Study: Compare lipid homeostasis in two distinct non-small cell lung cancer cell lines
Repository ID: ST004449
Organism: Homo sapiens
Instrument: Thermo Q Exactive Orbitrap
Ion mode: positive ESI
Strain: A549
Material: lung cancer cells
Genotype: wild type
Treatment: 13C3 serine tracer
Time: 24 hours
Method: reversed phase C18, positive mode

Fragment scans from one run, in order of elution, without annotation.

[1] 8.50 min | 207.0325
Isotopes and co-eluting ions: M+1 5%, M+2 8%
60.0556 999
207.0316 863

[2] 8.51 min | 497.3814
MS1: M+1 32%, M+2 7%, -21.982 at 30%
497.3812 999
308.2973 853
164.9213 780
198.1844 709
265.1383 630
126.9288 626
123.8337 561
111.0443 556
331.3124 556

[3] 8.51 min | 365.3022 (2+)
203.0523 999
185.0419 448
365.3029 53

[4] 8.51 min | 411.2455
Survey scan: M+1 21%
329.2420 999
104.9923 340
95.0856 115
91.9923 97
74.0547 87
335.2358 87
356.4304 83
115.9318 82
129.1263 79
102.9246 77
376.6867 76
105.0964 75
84.8821 69
55.9877 62

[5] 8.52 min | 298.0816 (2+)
300.0616 999
284.0302 198
282.0509 100

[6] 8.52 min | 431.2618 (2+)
98.9841 999
371.1618 102
208.9529 90
74.9997 89
338.5412 88
103.3902 73
215.8611 73
182.2135 72
388.9297 71
116.4158 66
67.3290 65
210.9508 65
399.7041 65
102.0404 62
66.2336 61
97.1836 61
106.5186 59
54.8432 58

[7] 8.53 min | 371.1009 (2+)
285.0091 999
91.0572 992
73.0466 625
355.0687 349
299.0612 135
268.2628 129
167.0547 90
268.9766 85
101.0595 79
111.0436 75
303.0184 75
129.0547 63
272.7685 56
98.7942 54
157.6553 53
53.7234 52
69.8329 47
79.1706 45

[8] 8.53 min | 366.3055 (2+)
203.0522 999
204.0556 962
366.3043 872
186.0447 384
185.0413 355
164.9200 106
284.2949 77
253.0940 74
273.1759 66
192.3367 63
286.6252 61
215.4703 61
194.9440 60
105.8337 59
148.5834 57
80.7533 54
211.7961 53
56.1794 52

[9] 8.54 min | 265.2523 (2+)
149.0231 999
57.0700 275
265.2519 272
247.2416 225
69.0698 199
95.0853 197
83.0854 195
97.1010 180
81.0698 161
109.1010 142
135.1167 132
121.1009 122
149.1323 96
107.0854 87
111.1165 87
55.0544 81
67.0542 78
123.1165 66

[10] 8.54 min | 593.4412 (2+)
89.0596 999
133.0855 406
177.1117 246
1086.9883 137
87.0437 136
1090.7570 115
1086.7239 104
616.3747 98
144.3337 92
100.5592 86
95.3393 85
82.0995 81
84.7992 81
133.0765 80

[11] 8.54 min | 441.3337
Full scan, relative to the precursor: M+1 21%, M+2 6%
441.3336 999
81.0053 51
433.3516 49
338.3896 48
224.2467 45
54.0348 35

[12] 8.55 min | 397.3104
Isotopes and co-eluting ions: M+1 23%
397.3129 999
379.3109 396
372.3701 241
69.0449 228
196.2331 225

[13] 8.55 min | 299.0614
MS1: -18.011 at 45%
285.0277 999
283.0487 493
299.0611 253
268.9967 184
164.9198 108
91.0572 104
73.0468 98
227.0404 89
267.0172 78
225.0418 73
284.7254 65
211.1479 65
130.8242 62
258.9165 62
80.9478 61
81.0701 60
161.1555 59
144.9838 58

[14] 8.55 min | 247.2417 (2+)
57.0700 999
149.0232 290
247.2416 236
135.1165 116
121.1009 109
149.1323 97
163.1479 83
81.0698 78
95.0854 65
107.0855 64
93.0698 63
177.1636 51
109.1009 43

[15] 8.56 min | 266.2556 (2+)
150.0263 999
266.2550 750
149.0230 704
248.2449 529
69.0697 438
57.0700 422
97.1009 349
83.0854 323
95.0855 290
109.1011 273
81.0698 252
70.0731 219
136.1201 203
55.0543 175
121.1013 172
150.1358 169
122.1044 164
84.0886 154

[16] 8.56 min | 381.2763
229.0004 999
161.1953 919
352.8275 821
121.1606 722
148.0073 627
83.0105 599
64.9777 589
69.0701 583
98.9522 569
94.0955 560

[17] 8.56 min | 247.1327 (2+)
57.0700 999
149.0231 288
135.1167 89
121.1010 84
149.1321 75
95.0854 66
163.1479 57
81.0697 55
107.0855 52
109.1012 41

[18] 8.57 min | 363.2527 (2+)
57.0700 999
149.0231 954

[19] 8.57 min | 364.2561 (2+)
57.0700 999
149.0231 729
150.0264 447
58.0734 227

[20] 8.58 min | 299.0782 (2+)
301.0588 999
285.0276 163
283.0480 122

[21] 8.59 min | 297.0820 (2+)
299.0612 999
283.0300 203
281.0504 103

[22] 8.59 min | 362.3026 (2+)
362.3020 999
272.7743 30
57.0700 27
329.2273 27
85.2237 23
213.1441 21
102.1334 21
70.7791 20
107.1472 19
51.1927 19
53.8624 17

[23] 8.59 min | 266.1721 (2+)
266.1721 999
150.0265 298
149.0232 270
57.0701 94
248.2440 82
69.0699 61
83.0853 53
97.1010 51
95.0853 50
220.1678 46
81.0698 38
70.0732 31
58.0735 30
67.0542 29
123.1168 29
55.0544 29
96.0886 28
136.1201 26

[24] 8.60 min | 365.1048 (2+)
365.1046 999
203.0523 991
185.0419 451
57.0700 105
150.0264 76
149.0232 64
151.0280 45

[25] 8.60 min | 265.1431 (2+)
149.0232 999
57.0700 222
247.2416 122
83.0854 111
69.0698 103
95.0854 99
97.1011 89
81.0698 80
135.1166 67
121.1011 60
109.1011 58
149.1323 52
107.0854 41

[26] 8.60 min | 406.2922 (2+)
266.1721 999
248.1615 378
406.2916 197

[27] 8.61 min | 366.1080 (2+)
366.1079 999
203.0523 560
204.0558 505
185.0420 260
186.0456 194
57.0700 89
150.0266 61
164.9208 55
298.0858 39
217.3328 37
375.5450 36
228.3394 33
109.4818 31
79.6604 29
123.9813 29
83.4231 28
66.4374 28
53.9912 27

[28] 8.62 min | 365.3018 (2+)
203.0523 999
185.0418 428
365.3018 378
57.0700 113
150.0265 63
149.0231 54
151.0274 45

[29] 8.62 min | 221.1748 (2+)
81.0184 999
94.0262 660
108.0418 135
178.1201 94
150.0888 85
136.0732 85
164.1045 79
113.0081 63
122.0574 60
192.1361 58
239.0944 49
62.9817 44
127.0237 41
117.0697 41

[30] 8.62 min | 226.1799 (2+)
226.1798 999
173.1323 838
95.0854 815
81.0698 804
107.0854 716
228.0407 517
163.1479 510
83.0853 506
180.1745 506
131.0855 421
93.0698 375
67.0543 329
121.1010 305
209.1535 291
69.0698 286
97.1010 285
91.0540 261
97.0648 227

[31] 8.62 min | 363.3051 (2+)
149.0231 999
57.0700 922

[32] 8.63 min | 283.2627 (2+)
301.0589 999
57.0700 272
83.0854 252
69.0699 241
285.0273 235
71.0855 224
97.1011 211
135.1165 183
95.0853 182
121.1009 155
247.2413 151
81.0697 146
149.1321 138
85.1010 133
107.0854 106
109.1009 102
139.1116 99
163.1479 98

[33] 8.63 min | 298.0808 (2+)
300.0617 999
284.0299 188
282.0506 111

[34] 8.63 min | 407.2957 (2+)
267.1753 999
266.1721 698
249.1656 374
407.2944 343
248.1593 154
356.1790 121
410.5605 110
64.9774 96
144.4859 85
328.3067 82
125.4731 81
126.4055 80
164.9206 79
91.9986 79
139.2622 77
117.3583 74
145.9575 73
64.1725 72

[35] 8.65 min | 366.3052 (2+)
204.0562 999
203.0524 987
366.3072 637
185.0415 569
186.0452 403
164.9200 146
57.0700 120
284.2933 103
160.6032 97
327.2265 94
273.1684 88
275.2525 88
318.2345 86
89.1545 85
292.8312 84
152.7402 83
242.4276 79
150.0272 79

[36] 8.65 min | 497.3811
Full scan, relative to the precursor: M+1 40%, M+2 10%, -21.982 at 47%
497.3793 999
448.7454 616
485.1945 580
442.3947 508
202.9074 479
173.0933 478
50.8960 391

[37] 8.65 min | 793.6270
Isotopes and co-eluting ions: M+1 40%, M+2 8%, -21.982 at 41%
250.1758 999
81.0185 939
235.1734 684
112.9513 598
63.0548 528
89.0605 527
89.0119 523

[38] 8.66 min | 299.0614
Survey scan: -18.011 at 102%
285.0272 999
283.0473 387
299.0622 266
268.9958 205
91.0572 136
73.0471 78
227.0408 63
164.9201 62
267.0200 60
135.0019 53
172.0876 47
62.9820 45
111.9383 43

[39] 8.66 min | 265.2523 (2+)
149.0231 999
57.0700 191
265.2520 65
69.0699 52
83.0854 46
247.2413 45
95.0855 41
97.1011 40

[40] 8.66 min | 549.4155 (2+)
89.0595 999
133.0859 971
177.1114 312
385.2345 265
85.1010 247
87.0441 164
982.4872 161
400.5451 153
975.3997 150
1008.8070 148
452.1159 142
960.1937 136
80.0540 132
318.8813 132
221.1392 124
272.6996 122
93.7513 118
102.0667 117

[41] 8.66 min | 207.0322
207.0321 999
60.0557 897
109.1013 528
119.0854 409
64.9773 370

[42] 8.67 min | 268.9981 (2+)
104.9922 999
62.9817 59
186.9950 55

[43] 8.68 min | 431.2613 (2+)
98.9840 999
285.5139 91
452.4492 91
211.3472 90
341.3597 83
144.1154 73
84.2905 67
56.5445 64
60.5804 63
52.9416 62
53.2841 56

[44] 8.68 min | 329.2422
98.9841 999
329.2431 598
183.0623 212
255.1201 174
123.0415 121
62.9819 94
62.0602 89
327.1102 87
164.9203 82
75.9445 82
77.9542 70

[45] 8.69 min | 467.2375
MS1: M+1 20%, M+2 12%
385.2338 999
385.1839 94
104.9920 82
231.2160 43

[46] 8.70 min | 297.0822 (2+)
299.0610 999
283.0300 189
281.0504 100

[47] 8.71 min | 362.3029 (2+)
362.3031 999
149.0231 159
91.9976 135
57.0700 127
210.0478 119
218.9653 119
164.9198 115
257.4176 111
210.5453 108
209.0470 108
184.6581 104
186.3754 95
174.0822 91
67.9627 89
115.1824 86
183.0562 82
62.2757 82
174.5737 81

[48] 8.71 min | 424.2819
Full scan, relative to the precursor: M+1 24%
287.2426 999
287.0685 981
304.8619 955
277.0472 906
422.0051 900
215.7901 886
219.0579 840
121.1100 833
224.8874 827
89.0440 815

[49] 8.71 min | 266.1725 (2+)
150.0265 999
266.1720 862
149.0231 815
57.0699 225
58.0733 80
121.1208 61
212.8978 59
174.1018 57
150.1546 57
215.5273 55
120.8486 53
69.7960 50
58.6021 47
60.0367 46
53.9250 42

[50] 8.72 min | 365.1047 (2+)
365.1046 999
203.0523 978
185.0419 407
57.0701 112
150.0268 54
149.0234 52

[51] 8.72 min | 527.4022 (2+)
89.0596 999
133.0861 385
177.1118 187
85.1013 91
482.9886 86
283.3639 83
102.0675 76
420.1853 75
73.0652 73
138.6869 71
149.7961 70
110.9220 67
73.0285 64

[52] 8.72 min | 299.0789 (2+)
301.0587 999
285.0277 205
283.0487 99

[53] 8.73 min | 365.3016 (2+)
203.0522 999
185.0418 433
57.0700 99
365.3018 58
149.0232 49
150.0264 45

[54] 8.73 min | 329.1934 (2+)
98.9840 999
164.9200 190
255.1194 183
197.0773 145
137.0573 120
123.0417 119
174.9914 91
77.3207 79
100.5603 72
181.0837 70
62.0602 65
174.7756 64
73.0735 62
103.2525 61
266.3514 61
126.3890 60
76.8673 56
55.4972 55

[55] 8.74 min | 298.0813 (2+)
300.0617 999
284.0302 185
282.0508 108

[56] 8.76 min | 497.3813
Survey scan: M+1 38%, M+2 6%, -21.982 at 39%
497.3762 999
68.1217 692
204.3530 584
68.1787 539
121.2482 519
75.2165 514
136.9088 498
82.4496 475
68.1746 440
81.0706 427
52.1264 395

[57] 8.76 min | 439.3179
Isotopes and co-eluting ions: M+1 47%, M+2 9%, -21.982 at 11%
439.3172 999
421.3060 309
62.9817 154
256.7853 92
287.8639 71
91.9974 70
110.8946 66
64.8875 58

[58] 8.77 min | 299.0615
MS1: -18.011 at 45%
285.0273 999
283.0483 487
299.0609 321
268.9954 218
267.0191 103
91.0572 102
73.0465 83
197.2303 73
227.0399 69
62.9817 61
83.0854 58
79.9736 57
107.1243 55
52.9393 52
57.0699 41

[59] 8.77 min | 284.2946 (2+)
284.2943 999
302.0595 260
57.0700 42
286.0295 39
80.9477 25
69.0696 23
121.1505 17
88.0754 17
164.9202 16
121.9668 16
174.7413 16
86.6104 15
150.2610 15
174.6809 14
121.0672 14
116.1073 14
71.0854 13
266.7504 13

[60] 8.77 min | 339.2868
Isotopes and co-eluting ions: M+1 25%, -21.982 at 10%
339.2866 999
164.9202 190
69.0699 157
336.9618 155
172.8602 150
324.7514 145
83.0855 140
243.9008 140
216.0583 134
98.1095 128
81.0698 125
95.0852 121
112.0038 119
222.0957 118
57.0704 116
173.0639 114
78.9442 113
